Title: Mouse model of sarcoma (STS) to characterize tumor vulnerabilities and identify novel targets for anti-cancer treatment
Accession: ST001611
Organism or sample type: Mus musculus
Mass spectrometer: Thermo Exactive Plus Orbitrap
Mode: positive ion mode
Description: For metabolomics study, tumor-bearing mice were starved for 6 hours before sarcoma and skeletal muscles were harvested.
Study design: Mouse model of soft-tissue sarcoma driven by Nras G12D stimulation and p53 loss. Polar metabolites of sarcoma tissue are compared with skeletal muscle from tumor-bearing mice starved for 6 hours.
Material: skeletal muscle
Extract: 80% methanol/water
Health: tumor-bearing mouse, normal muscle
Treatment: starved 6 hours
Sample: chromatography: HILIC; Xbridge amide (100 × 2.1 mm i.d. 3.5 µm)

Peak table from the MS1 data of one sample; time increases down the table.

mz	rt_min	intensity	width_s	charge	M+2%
349.055	9.74	7.6e4	66	1	-
348.071	9.74	3.8e4	85	-	-
95.057	9.74	3.1e4	11	-	-
627.202	9.74	3.1e4	12	-	-
247.166	9.74	2.3e4	12	-	-
136.931	9.74	2.1e4	82	-	-
207.006	9.74	2.1e4	60	-	-
109.029	9.74	1.9e4	78	-	-
243.176	9.77	5.7e4	84	-	-
225.016	9.77	3.6e4	81	-	-
142.027	9.77	2.3e4	70	-	-
112.051	9.77	2.1e4	13	-	-
137.046	9.82	5.7e4	91	-	-
123.055	9.92	4.4e5	32	-	-
428.037	9.92	1.1e5	86	-	-
157.080	9.92	4.6e4	74	-	-
322.993	9.92	4.6e4	94	-	-
508.004	9.92	3.1e4	85	-	-
261.037	9.92	2.4e4	82	-	-
195.969	9.92	2.1e4	112	-	-
173.021	9.92	1.9e4	57	-	-
124.025	10.13	4.5e5	14	-	-
179.040	10.13	4.0e4	62	-	-
110.072	10.16	2.0e5	79	-	-
181.109	10.16	2.1e4	22	-	-
134.997	10.18	1.4e5	46	-	-
339.109	10.21	7.0e4	11	-	-
323.135	10.24	9.2e4	9	1	-
151.080	10.24	2.4e4	9	-	-
221.150	10.24	2.1e4	30	-	-
137.030	10.26	2.2e4	45	-	-
118.035	10.29	4.7e4	51	-	-
214.647	10.34	5.5e4	12	2	-
284.138	10.39	7.7e4	12	-	-
202.922	10.39	2.7e4	37	-	-
189.058	10.39	1.9e4	87	-	-
123.594	10.42	3.7e5	13	-	-
268.164	10.42	1.0e5	12	1	-
247.179	10.42	8.1e4	15	-	-
229.155	10.44	1.3e5	15	1	-
